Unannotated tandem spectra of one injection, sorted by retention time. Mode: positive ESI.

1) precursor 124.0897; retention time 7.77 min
m/z | Abund
83.0605 | 999
84.0578 | 615

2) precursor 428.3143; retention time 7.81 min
m/z | Abund
80.9481 | 74
85.0297 | 205
120.0803 | 268
144.1000 | 57
149.0908 | 63
158.9597 | 60
166.0870 | 471
184.1297 | 288
184.8927 | 63
185.1117 | 54
203.1323 | 71
226.9478 | 100
242.2617 | 94
242.2787 | 100
265.2507 | 71
358.1553 | 80
371.1551 | 54
385.2386 | 137
394.2978 | 68
408.3416 | 57
408.3793 | 265
409.1702 | 68
409.3783 | 103
412.3013 | 60
426.2923 | 68
426.3578 | 91
426.3871 | 134
428.3084 | 999

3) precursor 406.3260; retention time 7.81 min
m/z | Abund
87.9751 | 63
120.0798 | 196
122.0597 | 87
128.9545 | 57
131.0851 | 72
184.0681 | 90
233.9778 | 48
258.9760 | 111
294.1328 | 54
310.1804 | 51
345.1231 | 84
365.1926 | 72
406.3264 | 999

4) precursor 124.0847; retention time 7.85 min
m/z | Abund
83.0603 | 12
106.0669 | 13
116.9720 | 13
124.0875 | 999

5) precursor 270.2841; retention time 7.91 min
m/z | Abund
97.1017 | 999
102.0934 | 739
148.0072 | 348
173.0159 | 565
254.1475 | 608

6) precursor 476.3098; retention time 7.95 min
m/z | Abund
132.1044 | 64
136.0745 | 108
162.1160 | 81
181.1594 | 88
199.0250 | 74
274.0226 | 118
302.8661 | 122
307.1035 | 81
329.2449 | 74
337.1032 | 88
338.1025 | 95
373.1223 | 64
380.8640 | 67
419.2324 | 101
420.3518 | 149
428.8593 | 88
440.7326 | 54
454.3226 | 67
473.3618 | 64
476.3145 | 999

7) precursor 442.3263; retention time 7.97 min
m/z | Abund
136.0752 | 45
140.1045 | 74
166.0896 | 35
169.0965 | 53
182.0805 | 35
184.1396 | 43
184.8886 | 53
195.1371 | 82
203.1200 | 49
242.8394 | 35
253.0874 | 41
260.8689 | 41
264.9873 | 41
303.1287 | 37
324.7982 | 33
356.2395 | 39
379.8286 | 53
381.1948 | 37
395.2461 | 51
421.3373 | 37
422.3961 | 117
423.0024 | 47
427.7180 | 102
428.1319 | 51
429.7303 | 57
431.3065 | 57
440.2951 | 37
442.3254 | 999

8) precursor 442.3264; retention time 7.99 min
m/z | Abund
139.1117 | 688
146.0289 | 533
177.1171 | 666
188.0356 | 533
194.0739 | 377
203.1307 | 577
306.9364 | 510
342.7694 | 422
349.8052 | 577
355.0277 | 466
394.4001 | 377
399.2418 | 355
423.4022 | 577
429.0674 | 466
440.4033 | 999

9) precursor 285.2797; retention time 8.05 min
m/z | Abund
80.9479 | 56
90.0625 | 48
97.0662 | 86
100.0842 | 43
107.0721 | 56
113.1360 | 43
117.0895 | 61
125.0971 | 51
145.1245 | 63
191.1694 | 96
202.1099 | 48
210.0704 | 43
211.2110 | 56
219.1917 | 46
242.0924 | 51
242.2988 | 79
257.9121 | 48
261.8756 | 53
285.2757 | 999

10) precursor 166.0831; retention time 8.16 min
m/z | Abund
79.0540 | 94
102.9697 | 100
107.0553 | 70
116.9544 | 79
116.9699 | 82
120.0826 | 815
124.0863 | 999
125.0714 | 76
148.0903 | 70
160.9859 | 47

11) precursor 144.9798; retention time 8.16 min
m/z | Abund
99.0415 | 40
121.9654 | 999
123.9629 | 74
130.0210 | 54
131.9639 | 136
144.9832 | 260

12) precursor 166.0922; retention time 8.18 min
m/z | Abund
83.0650 | 77
107.0560 | 89
120.0803 | 355
124.0866 | 999
125.0538 | 69
139.0931 | 73
148.0831 | 120
149.0807 | 127

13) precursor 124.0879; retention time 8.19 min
m/z | Abund
83.0588 | 10
107.0568 | 8
116.9736 | 11
124.0874 | 999

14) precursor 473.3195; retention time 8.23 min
m/z | Abund
82.9457 | 83
84.0794 | 62
138.0727 | 95
147.1190 | 59
195.8615 | 80
229.0965 | 145
232.9372 | 71
249.0425 | 95
249.0695 | 605
250.0677 | 127
268.2953 | 65
281.1107 | 68
284.8141 | 125
305.1281 | 590
306.1273 | 92
353.0807 | 80
354.0525 | 53
361.1967 | 999
362.1986 | 196
363.1867 | 56
397.1523 | 53
417.2082 | 89
417.2585 | 792
418.2616 | 190
459.2674 | 68
471.2952 | 68
471.3344 | 293
473.3135 | 614

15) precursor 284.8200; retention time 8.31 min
m/z | Abund
80.9480 | 999
84.0844 | 617
85.1032 | 489
98.1062 | 425
112.0799 | 531
117.1130 | 383
118.9720 | 765
137.0964 | 638
162.0654 | 595
166.1704 | 489
174.9664 | 510
177.1660 | 425
216.9235 | 638
230.2229 | 595
231.0636 | 617
233.9019 | 468
242.2773 | 489
261.8893 | 510
266.2807 | 617
279.8970 | 446
283.3158 | 489

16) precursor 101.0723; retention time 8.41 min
m/z | Abund
82.0643 | 53
85.0311 | 52
98.0106 | 166
99.0060 | 61
101.0716 | 999

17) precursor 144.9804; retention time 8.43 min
m/z | Abund
104.0467 | 79
116.1071 | 52
116.9681 | 46
121.9657 | 999
123.9656 | 102
131.9428 | 41
131.9627 | 107
144.9815 | 151

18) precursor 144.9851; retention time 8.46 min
m/z | Abund
104.0458 | 131
121.9660 | 999
122.9657 | 43
123.9640 | 64
131.9603 | 92
144.9814 | 145

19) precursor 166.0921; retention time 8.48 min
m/z | Abund
83.0461 | 141
84.0461 | 254
107.0492 | 117
120.0818 | 367
124.0879 | 999
125.0769 | 201
126.0659 | 81
148.0871 | 318

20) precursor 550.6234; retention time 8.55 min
m/z | Abund
95.0077 | 18
107.9710 | 22
117.0912 | 17
214.1162 | 20
228.8175 | 20
267.1815 | 24
274.9677 | 17
275.0875 | 15
282.2804 | 31
295.2274 | 22
296.2563 | 18
298.3460 | 116
299.3507 | 21
302.2131 | 20
306.0274 | 25
371.2350 | 23
380.1810 | 29
380.7475 | 18
398.8283 | 16
430.3035 | 18
442.6849 | 20
504.6508 | 15
505.7100 | 18
513.4583 | 27
518.4113 | 18
547.4764 | 15
548.1797 | 22
550.6293 | 999

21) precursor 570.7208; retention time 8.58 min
m/z | Abund
97.0628 | 101
101.0937 | 79
131.0730 | 122
147.0335 | 92
157.1108 | 116
164.0128 | 122
186.1216 | 208
190.9063 | 144
200.9489 | 104
201.9593 | 86
226.9502 | 79
228.8186 | 89
238.8987 | 144
248.1345 | 101
271.0069 | 79
282.2810 | 122
300.2857 | 86
342.7633 | 128
400.7207 | 92
409.2703 | 101
499.1203 | 116
547.1816 | 86
551.7099 | 92
552.4963 | 86
555.1191 | 159
567.3644 | 122
568.5602 | 419
570.7227 | 999

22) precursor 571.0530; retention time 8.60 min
m/z | Abund
81.0313 | 111
87.0403 | 68
117.0944 | 61
132.9911 | 77
140.0738 | 66
158.9649 | 61
206.0302 | 84
233.1775 | 63
244.1652 | 111
247.8206 | 66
257.1322 | 70
275.2879 | 75
299.0035 | 90
300.2866 | 183
301.2920 | 63
303.7975 | 77
312.3251 | 77
332.0865 | 70
371.2419 | 79
389.2463 | 90
407.7542 | 72
503.4603 | 75
551.5403 | 68
568.3688 | 72
568.4251 | 77
568.5637 | 160
569.3331 | 61
571.0524 | 999

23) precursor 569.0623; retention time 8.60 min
m/z | Abund
81.0296 | 929
90.9772 | 581
97.0658 | 558
99.1233 | 929
117.0935 | 976
146.9070 | 651
165.0901 | 697
175.1205 | 627
184.8887 | 999
186.1203 | 790
194.1100 | 859
242.8577 | 558
244.1637 | 976
257.0819 | 651
282.2589 | 558
284.8173 | 953
291.2162 | 767
313.2025 | 697
338.1733 | 697
344.7731 | 581
362.7724 | 743
407.1810 | 767
523.1871 | 651
550.5505 | 627
563.3771 | 697
566.1485 | 837
566.4010 | 651
566.5472 | 581

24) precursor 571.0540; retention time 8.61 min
m/z | Abund
81.0344 | 33
148.0496 | 41
149.1211 | 34
185.1147 | 32
186.1202 | 36
187.1316 | 39
203.1075 | 32
244.1740 | 32
267.1793 | 82
284.2670 | 39
300.2813 | 77
312.3178 | 35
325.2194 | 50
351.7186 | 32
364.9041 | 31
371.2389 | 30
390.2746 | 31
391.2488 | 42
453.9947 | 36
469.2977 | 33
489.7649 | 31
506.3415 | 39
540.3068 | 48
568.4891 | 54
568.5756 | 83
569.4312 | 30
571.0530 | 999

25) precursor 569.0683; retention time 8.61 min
m/z | Abund
80.9480 | 701
81.0298 | 438
87.0445 | 526
117.0872 | 999
172.9830 | 596
175.1312 | 596
184.8868 | 368
189.0897 | 386
199.1071 | 350
199.1498 | 526
215.1364 | 631
222.0435 | 386
233.0701 | 403
247.8343 | 543
255.1888 | 596
272.1759 | 631
282.2816 | 526
284.1865 | 386
284.8204 | 438
286.8063 | 473
309.3329 | 526
310.2859 | 386
344.7723 | 403
487.3314 | 350
510.4054 | 350
556.3312 | 526
566.5531 | 631

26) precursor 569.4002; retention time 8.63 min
m/z | Abund
80.9399 | 535
81.0408 | 696
90.9780 | 785
157.0977 | 500
158.9664 | 500
184.8853 | 571
190.8934 | 482
199.1242 | 500
206.0847 | 553
209.0881 | 714
233.1779 | 535
244.1216 | 464
292.2210 | 464
310.3140 | 642
351.1530 | 464
352.8007 | 749
369.3311 | 500
427.3250 | 464
467.2564 | 464
503.7901 | 589
526.6736 | 500
566.5715 | 999
569.4000 | 839

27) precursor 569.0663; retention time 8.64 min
m/z | Abund
101.0943 | 541
133.0820 | 402
150.9035 | 416
163.1190 | 402
175.1280 | 999
204.0480 | 444
215.1445 | 763
251.0640 | 472
267.1784 | 472
269.1845 | 527
282.2646 | 458
282.2878 | 444
286.8543 | 500
302.1947 | 513
310.3072 | 513
311.3150 | 500
331.2173 | 569
339.2818 | 402
351.7202 | 458
364.9342 | 402
409.2714 | 500
516.9155 | 513
544.2341 | 416
557.9702 | 416
566.6292 | 555

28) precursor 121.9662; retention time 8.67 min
m/z | Abund
120.9632 | 250
121.9137 | 602
121.9513 | 367
121.9644 | 426
122.0656 | 441
122.0970 | 999

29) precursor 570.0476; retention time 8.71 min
m/z | Abund
81.0321 | 372
99.0783 | 423
117.0892 | 237
163.0882 | 220
182.8024 | 220
182.8972 | 288
190.9112 | 220
205.1301 | 254
233.1253 | 254
233.9111 | 322
241.0798 | 237
252.8757 | 212
279.8495 | 237
282.2738 | 313
291.2158 | 322
295.8917 | 305
300.3197 | 271
306.2110 | 271
310.3101 | 364
352.7984 | 288
454.9773 | 229
495.8289 | 330
504.7798 | 220
525.8526 | 313
554.3919 | 364
563.3766 | 212
567.8793 | 245
570.0543 | 999

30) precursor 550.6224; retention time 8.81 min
m/z | Abund
80.9481 | 38
190.9034 | 15
212.0534 | 21
218.9205 | 14
265.1574 | 18
282.3499 | 14
284.8083 | 14
286.0836 | 13
293.1420 | 18
295.8999 | 21
298.3465 | 120
300.9740 | 13
302.8208 | 16
309.1063 | 37
333.8507 | 13
371.2331 | 16
382.6820 | 16
384.7419 | 22
386.9951 | 16
387.0960 | 14
395.1363 | 20
423.3115 | 14
467.6772 | 14
512.3389 | 14
547.3864 | 18
547.4827 | 14
548.3555 | 18
550.6275 | 999

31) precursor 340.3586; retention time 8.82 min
m/z | Abund
86.0950 | 83
88.0747 | 67
126.1388 | 61
135.0057 | 184
135.9975 | 75
156.9706 | 61
175.0362 | 64
178.9276 | 70
240.2387 | 58
300.9995 | 58
314.0495 | 47
333.1360 | 53
338.1067 | 273
338.3403 | 75
340.3562 | 999

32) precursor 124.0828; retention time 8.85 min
m/z | Abund
82.0610 | 439
82.8679 | 579
83.0639 | 999
84.0366 | 639
85.0656 | 739
97.0763 | 340
107.0643 | 460

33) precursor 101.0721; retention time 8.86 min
m/z | Abund
83.0866 | 79
101.0719 | 999

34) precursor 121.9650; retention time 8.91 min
m/z | Abund
99.9485 | 208
105.0685 | 208
114.9792 | 267
121.9682 | 999

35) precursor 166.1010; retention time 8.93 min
m/z | Abund
80.9486 | 36
83.0588 | 29
84.0822 | 36
85.0387 | 43
107.0464 | 39
120.0751 | 102
124.0872 | 715
125.0602 | 31
125.0850 | 31
138.1019 | 37
148.0990 | 49
166.0977 | 999

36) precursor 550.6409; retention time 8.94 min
m/z | Abund
80.9491 | 143
87.0284 | 97
107.9688 | 143
123.1163 | 93
163.1484 | 108
169.0451 | 124
170.0230 | 101
216.9300 | 286
217.2007 | 116
255.2205 | 120
262.2516 | 97
285.8100 | 93
294.2655 | 101
296.3337 | 263
298.3459 | 999
299.3525 | 201
362.1359 | 97
380.8119 | 89
402.7589 | 93
410.6609 | 93
444.7132 | 93
490.8929 | 159
516.4612 | 89
535.5341 | 93
545.4603 | 89
547.3582 | 112
547.6307 | 89
548.4127 | 101

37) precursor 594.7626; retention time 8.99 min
m/z | Abund
81.0319 | 104
115.0815 | 58
117.0905 | 275
146.1171 | 58
175.1329 | 88
184.8900 | 81
186.1245 | 85
190.9115 | 81
215.1400 | 135
236.2353 | 284
237.2390 | 66
244.1673 | 78
252.2688 | 78
254.2369 | 76
258.8925 | 88
264.2698 | 999
265.2729 | 389
273.1842 | 74
282.2841 | 165
291.2230 | 56
303.1740 | 66
310.3150 | 117
447.3037 | 64
558.5589 | 77
576.5733 | 664
577.5744 | 466
578.5770 | 68
579.5825 | 71

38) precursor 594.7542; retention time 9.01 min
m/z | Abund
90.9783 | 77
117.0869 | 208
123.0803 | 79
158.9658 | 176
175.1340 | 299
176.1389 | 116
177.1355 | 79
184.8904 | 168
190.9063 | 84
204.1518 | 96
208.9119 | 84
236.2369 | 729
237.2417 | 121
252.2580 | 111
254.2517 | 153
255.2562 | 111
258.8848 | 119
264.2681 | 999
265.2696 | 131
282.2820 | 228
283.2811 | 94
284.8139 | 188
310.3186 | 185
343.1695 | 139
388.8719 | 104
461.0811 | 87
576.5721 | 992
577.5750 | 435

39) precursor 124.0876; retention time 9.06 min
m/z | Abund
83.0604 | 19
124.0869 | 999

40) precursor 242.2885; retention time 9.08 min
m/z | Abund
106.0825 | 47
149.0779 | 43
175.9526 | 45
184.8893 | 61
242.2861 | 999

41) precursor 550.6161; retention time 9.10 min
m/z | Abund
80.9468 | 290
90.9815 | 155
115.9633 | 135
145.0962 | 129
150.9369 | 193
190.9073 | 516
191.0229 | 155
214.1173 | 135
214.1412 | 206
216.9239 | 155
245.9952 | 135
250.2508 | 129
258.0139 | 148
262.2500 | 129
266.9270 | 213
278.8947 | 129
298.3489 | 999
299.3361 | 174
361.7610 | 135
380.7366 | 193
411.0370 | 180
411.7300 | 213
506.9988 | 180
513.5517 | 142
535.2741 | 142
546.9910 | 142
548.4109 | 271
548.5962 | 180

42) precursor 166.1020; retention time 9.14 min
m/z | Abund
83.0626 | 60
107.0602 | 60
124.0865 | 999
125.0888 | 51
148.0865 | 85
148.1134 | 32

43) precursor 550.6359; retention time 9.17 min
m/z | Abund
80.9501 | 20
82.9490 | 10
87.0435 | 12
90.9778 | 27
101.0692 | 10
137.0932 | 9
158.9378 | 9
184.8915 | 11
190.9001 | 15
226.9502 | 12
243.9358 | 9
256.9630 | 10
257.2497 | 10
259.1039 | 9
282.2823 | 10
285.8050 | 10
296.3373 | 21
298.3484 | 110
299.3514 | 16
300.3537 | 18
343.1750 | 9
464.9250 | 13
481.2053 | 10
547.3570 | 22
548.3801 | 14
548.6111 | 13
548.9218 | 15
550.6306 | 999

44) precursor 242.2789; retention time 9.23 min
m/z | Abund
90.9711 | 562
99.1146 | 687
107.9658 | 937
128.9457 | 874
135.0867 | 531
183.0918 | 500
184.8869 | 656
188.9416 | 999
198.1020 | 687
201.1133 | 656

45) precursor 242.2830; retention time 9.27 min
m/z | Abund
85.1001 | 48
139.1125 | 44
174.9309 | 62
184.8876 | 104
197.1179 | 56
213.9823 | 33
226.1016 | 39
240.2696 | 35
242.2823 | 999

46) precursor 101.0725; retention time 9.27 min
m/z | Abund
83.0880 | 51
84.0453 | 27
98.0135 | 27
101.0710 | 999

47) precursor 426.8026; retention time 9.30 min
m/z | Abund
90.9772 | 999
115.0759 | 48
117.0568 | 67
144.1068 | 59
158.9613 | 53
166.1154 | 68
189.0510 | 40
190.9033 | 116
193.0696 | 48
195.1235 | 46
208.9012 | 53
226.9529 | 213
242.2804 | 70
258.8908 | 51
259.8811 | 44
273.1703 | 46
284.8170 | 67
295.1188 | 44
313.1172 | 72
357.0633 | 65
357.1804 | 48
368.2129 | 46
378.8188 | 49
395.1952 | 65
408.3847 | 93
408.7004 | 63
424.2435 | 86
425.2177 | 93

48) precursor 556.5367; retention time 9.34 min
m/z | Abund
89.0605 | 115
90.9771 | 196
184.8901 | 261
195.1025 | 112
196.2205 | 112
216.9213 | 96
218.9202 | 100
223.8824 | 93
226.9486 | 125
240.0035 | 100
248.1080 | 115
329.1384 | 109
342.7843 | 143
352.7955 | 159
414.3198 | 93
420.7944 | 87
422.7904 | 87
512.8707 | 93
538.5062 | 174
538.5525 | 128
539.5198 | 115
553.3448 | 165
553.6453 | 115
554.3781 | 249
554.4375 | 100
554.8768 | 115
555.0269 | 171
556.5318 | 999

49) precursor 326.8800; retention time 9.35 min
m/z | Abund
90.9778 | 999
121.0864 | 57
138.9040 | 39
139.1113 | 59
158.9399 | 53
158.9625 | 688
159.9671 | 183
160.0473 | 46
184.8901 | 75
188.9521 | 43
190.0188 | 57
190.8899 | 66
206.9206 | 66
210.8874 | 50
211.1095 | 55
245.8755 | 64
256.9698 | 50
261.8725 | 69
279.9686 | 53
282.8367 | 39
282.9094 | 50
283.8964 | 53
284.8218 | 43
304.9031 | 37
325.1580 | 37
325.1990 | 50

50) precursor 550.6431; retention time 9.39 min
m/z | Abund
80.9491 | 184
81.0287 | 121
158.9653 | 111
162.9063 | 90
191.0356 | 104
216.9262 | 319
226.9522 | 146
243.9470 | 90
256.9654 | 87
264.2781 | 128
296.3286 | 271
296.9589 | 114
298.3472 | 999
299.3466 | 361
316.8331 | 94
339.9917 | 104
347.0570 | 101
384.9663 | 87
398.8711 | 90
408.0143 | 94
409.8251 | 87
410.1536 | 87
437.2595 | 94
461.2568 | 97
536.5070 | 132
546.6879 | 104
547.3631 | 121
548.3477 | 142

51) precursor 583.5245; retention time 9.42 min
m/z | Abund
80.9454 | 186
90.9777 | 255
125.0957 | 100
143.1055 | 162
149.1350 | 165
184.8908 | 269
195.9706 | 103
226.9487 | 196
233.0326 | 100
233.1763 | 117
235.9642 | 110
247.2422 | 107
265.2542 | 475
266.2576 | 245
283.2281 | 145
283.2621 | 999
284.2652 | 245
311.3085 | 96
344.8600 | 117
360.1816 | 96
398.9796 | 96
415.2178 | 96
416.4961 | 100
543.0191 | 148
547.5148 | 131
559.3771 | 124
581.2557 | 200
581.2915 | 200

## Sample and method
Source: Homo sapiens
MS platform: impact
Preparation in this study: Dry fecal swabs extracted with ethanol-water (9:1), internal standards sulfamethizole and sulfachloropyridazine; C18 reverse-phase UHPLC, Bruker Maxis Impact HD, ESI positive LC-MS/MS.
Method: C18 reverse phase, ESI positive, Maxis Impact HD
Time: day 2
Clinical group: healthy
Material: feces
Extract: ethanol-water (9:1)
Dataset: Malawi Legume Study
Tags: Stool, metabolomics
